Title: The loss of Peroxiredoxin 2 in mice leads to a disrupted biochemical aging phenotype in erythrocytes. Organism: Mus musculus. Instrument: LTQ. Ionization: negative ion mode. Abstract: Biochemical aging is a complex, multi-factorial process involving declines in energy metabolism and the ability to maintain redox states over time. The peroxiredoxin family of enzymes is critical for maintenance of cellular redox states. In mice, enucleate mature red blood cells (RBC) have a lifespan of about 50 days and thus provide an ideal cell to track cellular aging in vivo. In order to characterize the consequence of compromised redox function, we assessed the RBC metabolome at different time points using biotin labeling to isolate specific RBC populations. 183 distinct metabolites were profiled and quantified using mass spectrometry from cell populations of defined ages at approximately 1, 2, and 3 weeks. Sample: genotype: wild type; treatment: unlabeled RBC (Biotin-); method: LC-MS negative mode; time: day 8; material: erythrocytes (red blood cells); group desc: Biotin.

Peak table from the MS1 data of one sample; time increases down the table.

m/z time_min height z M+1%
174.1 6.15 7.2e3 - -
881.1 6.15 5.2e3 - -
665.8 6.15 4.9e3 - -
273.2 6.15 4.6e3 - -
477.4 6.15 4.5e3 - -
354.5 6.15 4.1e3 - -
493.5 6.15 4.0e3 - -
681.9 6.15 3.8e3 - -
652.8 6.15 3.4e3 - -
393.7 6.15 3.1e3 - -
451.5 6.15 2.9e3 - -
687.4 6.15 2.8e3 - -
796.4 6.15 2.8e3 - -
438.4 6.15 2.7e3 - -
705.8 6.15 2.6e3 - -
701.5 6.15 2.5e3 - -
792.4 6.15 9.7e3 - -
407.4 6.15 8.9e3 1 34
419.4 6.15 8.1e3 - -
372.7 6.15 7.6e3 - -
887.0 6.15 5.4e3 - -
850.3 6.15 5.1e3 - -
651.7 6.15 4.2e3 - -
683.0 6.15 4.1e3 - -
688.7 6.15 3.6e3 - -
365.4 6.15 3.2e3 - -
654.7 6.15 2.8e3 - -
349.4 6.15 2.6e3 - -
826.4 6.15 2.5e3 - -
727.5 6.15 2.4e3 - -
803.6 6.15 2.4e3 - -
822.2 6.16 1.0e4 - -
298.4 6.16 6.3e3 - -
863.4 6.16 5.9e3 - -
231.2 6.16 5.1e3 - -
508.4 6.16 4.5e3 - -
692.6 6.16 4.0e3 - -
903.7 6.16 3.1e3 - -
821.3 6.17 8.5e3 - -
804.7 6.17 8.4e3 - -
622.7 6.17 8.1e3 - -
338.7 6.17 6.5e3 - -
877.6 6.17 5.9e3 1 55
375.3 6.17 5.6e3 - -
687.9 6.17 3.8e3 - -
842.4 6.17 3.4e3 - -
708.1 6.17 3.1e3 - -
636.6 6.17 2.7e3 - -
536.7 6.17 2.6e3 - -
494.9 6.17 2.5e3 - -
704.7 6.17 2.3e3 - -
787.8 6.17 2.0e3 - -
330.6 6.18 9.9e3 - -
181.1 6.18 7.9e3 - -
696.5 6.18 5.0e3 - -
849.3 6.18 4.6e3 - -
663.8 6.18 4.2e3 - -
709.6 6.18 3.7e3 - -
478.5 6.18 3.2e3 - -
140.2 6.18 3.2e3 - -
452.4 6.18 2.7e3 - -
287.4 6.18 2.5e3 - -
503.6 6.18 2.2e3 - -
498.2 6.18 2.0e3 - -
373.2 6.18 1.1e4 - -
691.6 6.18 5.3e3 - -
507.5 6.18 4.8e3 - -
352.3 6.18 4.1e3 - -
588.3 6.18 3.8e3 - -
882.5 6.18 3.4e3 - -
548.9 6.18 3.4e3 - -
396.5 6.18 3.2e3 - -
371.4 6.18 2.7e3 - -
292.3 6.18 2.6e3 - -
703.7 6.18 1.9e3 - -
232.2 6.19 6.8e3 - -
442.6 6.19 5.7e3 - -
710.3 6.19 4.5e3 - -
716.8 6.19 4.0e3 - -
505.0 6.19 3.9e3 - -
366.6 6.19 3.8e3 - -
509.2 6.19 2.8e3 - -
767.5 6.19 2.5e3 - -
456.4 6.19 2.4e3 - -
512.4 6.19 2.3e3 - -
642.5 6.19 2.2e3 - -
464.1 6.20 8.7e3 - -
748.8 6.20 7.0e3 - -
397.3 6.20 4.9e3 - -
597.6 6.20 4.4e3 - -
695.2 6.20 3.7e3 - -
304.3 6.20 3.7e3 - -
824.4 6.20 3.6e3 - -
667.5 6.20 2.9e3 - -
521.3 6.20 2.9e3 - -
489.5 6.20 2.7e3 - -
462.4 6.20 2.6e3 - -
725.6 6.20 2.4e3 - -
389.9 6.20 2.1e3 - -
609.3 6.20 1.8e3 - -
884.2 6.20 9.6e3 - -
732.5 6.20 6.7e3 1 43
386.5 6.20 3.8e3 - -
819.4 6.20 3.8e3 - -
433.3 6.20 3.5e3 - -
377.6 6.20 3.1e3 - -
676.5 6.20 3.1e3 - -
675.8 6.20 1.6e3 - -
589.6 6.20 1.5e3 - -
860.4 6.21 1.1e4 - -
328.7 6.21 1.0e4 - -
889.2 6.21 5.6e3 - -
369.3 6.21 5.3e3 - -
382.6 6.21 4.7e3 - -
553.5 6.21 4.1e3 - -
307.3 6.21 2.4e3 - -
535.0 6.21 2.2e3 - -
820.2 6.22 1.3e4 - -
637.4 6.22 6.0e3 - -
386.8 6.22 4.3e3 - -
385.8 6.22 3.9e3 - -
443.1 6.22 3.7e3 - -
750.8 6.22 3.2e3 - -
818.5 6.22 3.2e3 - -
321.5 6.22 2.2e3 - -
825.4 6.22 2.1e3 - -
463.6 6.22 4.0e3 - -
668.2 6.22 3.8e3 - -
678.7 6.22 3.5e3 - -
296.3 6.22 2.5e3 - -
777.5 6.22 2.3e3 - -
294.2 6.22 2.1e3 - -
805.9 6.23 6.1e3 - -
793.6 6.23 5.6e3 - -
901.5 6.23 3.1e3 - -
310.3 6.23 2.0e3 - -
859.7 6.24 1.2e4 1 49
324.5 6.24 5.2e3 - -
660.6 6.24 4.6e3 - -
193.2 6.24 4.1e3 - -
492.6 6.24 3.6e3 - -
595.5 6.24 3.4e3 - -
363.4 6.24 2.7e3 - -
247.0 6.24 2.5e3 - -
504.1 6.24 2.4e3 - -
810.2 6.24 2.3e3 - -
630.6 6.24 1.4e3 - -
111.3 6.25 7.8e3 - -
723.5 6.25 7.2e3 1 41
849.2 6.25 6.9e3 - -
606.4 6.25 6.7e3 - -
491.6 6.25 6.4e3 - -
315.5 6.25 3.9e3 - -
437.5 6.25 3.2e3 - -
478.3 6.25 3.1e3 - -
461.4 6.25 2.9e3 - -
865.8 6.25 2.9e3 - -
504.6 6.25 2.8e3 - -
667.8 6.25 2.4e3 - -
468.5 6.25 2.0e3 - -
748.3 6.25 1.8e3 - -
780.7 6.25 1.8e3 - -
428.1 6.25 1.3e3 - -
664.6 6.25 5.2e3 1 49
682.6 6.25 4.1e3 1 50
552.5 6.25 3.6e3 - -
457.2 6.25 3.5e3 - -
635.5 6.25 3.1e3 - -
354.4 6.25 2.6e3 - -
751.8 6.25 2.2e3 - -
361.1 6.25 1.9e3 - -
623.6 6.25 1.9e3 - -
337.2 6.25 1.8e3 - -
380.2 6.25 1.8e3 - -
503.5 6.25 1.1e3 - -
607.1 6.26 1.2e4 1 33
505.7 6.26 1.0e4 - -
162.2 6.26 9.0e3 - -
722.5 6.26 9.0e3 - -
131.2 6.26 8.4e3 - -
441.3 6.26 8.1e3 - -
877.4 6.26 6.8e3 - -
395.5 6.26 4.1e3 - -
795.2 6.26 4.1e3 - -
298.5 6.26 3.8e3 - -
594.6 6.26 2.8e3 - -
887.3 6.26 2.7e3 - -
677.7 6.26 2.6e3 - -
432.2 6.26 2.3e3 - -
467.6 6.26 1.5e3 - -
460.9 6.27 5.6e3 - -
584.4 6.27 4.8e3 - -
735.5 6.27 4.7e3 - -
480.5 6.27 3.2e3 - -
375.4 6.27 2.9e3 - -
588.6 6.27 2.6e3 - -
707.0 6.27 2.6e3 - -
287.3 6.27 2.3e3 - -
726.6 6.27 2.0e3 - -
583.4 6.27 1.8e3 - -
458.3 6.27 1.8e3 - -
932.9 6.27 1.7e3 - -
611.3 6.27 1.6e3 - -
487.4 6.27 1.4e3 - -
425.2 6.28 9.6e3 1 38
508.7 6.28 3.1e3 - -
472.3 6.28 3.1e3 - -
353.5 6.28 2.2e3 - -
288.3 6.28 1.7e3 - -
489.6 6.28 1.0e3 - -
902.6 6.28 2.8e3 - -
590.7 6.28 2.2e3 - -
240.2 6.29 2.7e3 - -
342.6 6.30 1.6e3 - -
321.5 6.30 1.4e3 - -
361.9 6.30 1.0e3 - -
104.2 6.30 1.1e4 - -
250.9 6.30 8.4e3 - -
440.5 6.30 5.1e3 - -
385.0 6.30 2.1e3 - -
471.7 6.30 1.7e3 - -
824.7 6.30 1.0e3 - -
442.4 6.31 2.8e3 - -
362.7 6.31 1.4e3 - -
616.8 6.31 1.1e3 - -
529.4 6.31 9.8e2 - -
356.6 6.32 6.4e3 - -
188.2 6.32 5.4e3 - -
258.5 6.32 3.2e3 - -
378.6 6.32 3.0e3 - -
365.5 6.32 2.7e3 - -
431.0 6.32 2.0e3 - -
302.7 6.32 1.7e3 - -
429.7 6.32 1.6e3 - -
371.8 6.32 1.5e3 - -
473.9 6.32 1.5e3 - -
414.1 6.32 1.5e3 - -
526.6 6.32 1.4e3 - -
368.6 6.33 2.2e3 - -
483.6 6.33 1.7e3 - -
480.9 6.33 1.3e3 - -
440.0 6.33 4.7e3 - -
376.7 6.33 2.9e3 - -
344.4 6.33 2.7e3 - -
484.6 6.33 2.4e3 - -
234.1 6.33 2.2e3 - -
510.3 6.33 1.8e3 - -
424.7 6.33 1.8e3 - -
452.7 6.33 1.5e3 - -
574.1 6.33 1.5e3 - -
669.5 6.33 1.1e3 - -
525.5 6.33 1.0e3 - -
160.2 6.34 5.9e3 - -
330.3 6.34 5.4e3 - -
394.8 6.34 2.9e3 - -
414.8 6.34 2.9e3 - -
502.3 6.34 2.7e3 - -
436.6 6.34 2.3e3 - -
110.4 6.34 2.2e3 - -
522.9 6.34 2.0e3 - -
294.2 6.34 1.8e3 - -
377.7 6.34 1.7e3 - -
379.2 6.34 1.7e3 - -
501.3 6.34 1.7e3 - -
373.8 6.34 1.7e3 - -
466.1 6.34 1.7e3 - -
480.2 6.34 1.5e3 - -
498.8 6.34 1.3e3 - -
369.5 6.34 1.2e3 - -
771.3 6.34 1.1e3 - -
470.5 6.34 1.1e3 - -
334.6 6.35 6.2e3 - -
226.3 6.35 6.1e3 - -
273.1 6.35 4.8e3 - -
338.6 6.35 4.5e3 - -
364.2 6.35 4.0e3 - -
386.5 6.35 3.2e3 - -
387.4 6.35 3.1e3 - -
468.3 6.35 2.4e3 - -
408.7 6.35 2.3e3 - -
451.9 6.35 2.0e3 - -
375.1 6.35 1.9e3 - -
478.9 6.35 1.9e3 - -
463.2 6.35 1.7e3 - -
608.2 6.35 1.6e3 - -
586.1 6.35 1.6e3 - -
575.4 6.35 1.4e3 - -
511.9 6.35 1.2e3 - -
584.6 6.35 1.0e3 - -
228.3 6.36 1.2e4 - -
274.5 6.36 8.6e3 - -
251.3 6.36 6.6e3 - -
400.8 6.36 5.6e3 - -
118.2 6.36 5.5e3 - -
273.6 6.36 4.9e3 - -
312.4 6.36 4.8e3 - -
314.0 6.36 4.5e3 - -
249.3 6.36 4.2e3 - -
427.2 6.36 3.5e3 - -
513.5 6.36 2.8e3 - -
399.5 6.36 2.6e3 - -
467.0 6.36 2.4e3 - -
384.6 6.36 2.2e3 - -
439.3 6.36 2.2e3 - -
403.9 6.36 2.2e3 - -
302.2 6.36 2.1e3 - -
444.8 6.36 1.8e3 - -
322.4 6.36 1.7e3 - -
493.5 6.36 1.6e3 - -
454.6 6.36 1.5e3 - -
423.7 6.36 1.4e3 - -
586.6 6.36 1.4e3 - -
533.5 6.36 1.2e3 - -
628.7 6.36 1.1e3 - -
668.5 6.36 9.5e2 - -
316.6 6.36 1.0e4 - -
300.1 6.36 6.8e3 - -
275.0 6.36 6.4e3 - -
315.2 6.36 4.9e3 - -
170.2 6.36 4.6e3 - -
426.7 6.36 3.7e3 - -
441.5 6.36 2.8e3 - -
363.2 6.36 2.6e3 - -
357.4 6.36 2.5e3 - -
374.7 6.36 2.0e3 - -
428.5 6.36 2.0e3 - -
482.6 6.36 2.0e3 - -
306.1 6.36 1.8e3 - -
412.7 6.36 1.8e3 - -
353.9 6.36 1.7e3 - -
455.0 6.36 1.6e3 - -
434.3 6.36 1.3e3 - -
536.5 6.36 1.2e3 - -
516.5 6.36 1.0e3 - -
189.3 6.37 1.0e4 - -
250.6 6.37 7.3e3 - -
191.3 6.37 6.7e3 - -
100.2 6.37 5.9e3 - -
468.8 6.37 2.8e3 - -
305.2 6.37 2.1e3 - -
387.8 6.37 1.9e3 - -
504.4 6.37 1.9e3 - -
475.6 6.37 1.9e3 - -
462.6 6.37 1.7e3 - -
612.7 6.37 1.6e3 - -
455.8 6.37 1.5e3 - -
564.4 6.37 1.4e3 - -
838.0 6.37 1.1e3 - -
233.0 6.38 5.6e3 - -
365.1 6.38 3.6e3 1 39
460.5 6.38 3.5e3 - -
405.2 6.38 3.1e3 - -
263.2 6.38 2.3e3 - -
532.0 6.38 2.2e3 - -
447.2 6.38 2.2e3 1 35
480.6 6.38 2.2e3 - -
422.9 6.38 1.8e3 - -
489.6 6.38 1.7e3 - -
490.9 6.38 1.5e3 - -
487.1 6.38 1.3e3 - -
568.7 6.38 1.2e3 - -
314.7 6.38 3.6e3 - -
456.4 6.38 3.3e3 1 41
418.0 6.38 3.2e3 - -
329.4 6.38 3.1e3 - -
266.3 6.38 2.4e3 - -
265.2 6.38 2.4e3 - -
399.9 6.38 2.3e3 - -
604.1 6.38 2.3e3 - -
379.0 6.38 2.2e3 - -
449.5 6.38 2.1e3 - -
325.7 6.38 1.8e3 - -
385.5 6.38 1.5e3 - -
620.7 6.38 1.4e3 - -
435.5 6.38 1.4e3 - -
388.5 6.38 1.3e3 - -
481.3 6.38 1.3e3 - -
595.4 6.38 1.3e3 - -
629.6 6.38 1.1e3 - -
224.6 6.39 2.6e3 - -
419.5 6.39 2.1e3 - -
458.8 6.39 1.9e3 - -
544.7 6.39 1.7e3 - -
321.5 6.39 1.6e3 - -
802.3 6.39 1.5e3 - -
590.9 6.39 1.5e3 - -
422.4 6.39 1.3e3 - -
582.3 6.39 1.2e3 - -
340.7 6.39 9.4e2 - -
314.5 6.40 4.1e3 - -
343.0 6.40 2.4e3 - -
262.4 6.40 2.1e3 - -
626.2 6.40 1.9e3 - -
309.6 6.40 1.8e3 - -
470.8 6.40 1.4e3 - -
685.6 6.40 1.2e3 - -
500.7 6.40 1.2e3 - -
494.6 6.40 1.0e3 - -
465.8 6.40 9.6e2 - -
454.8 6.41 1.9e3 - -
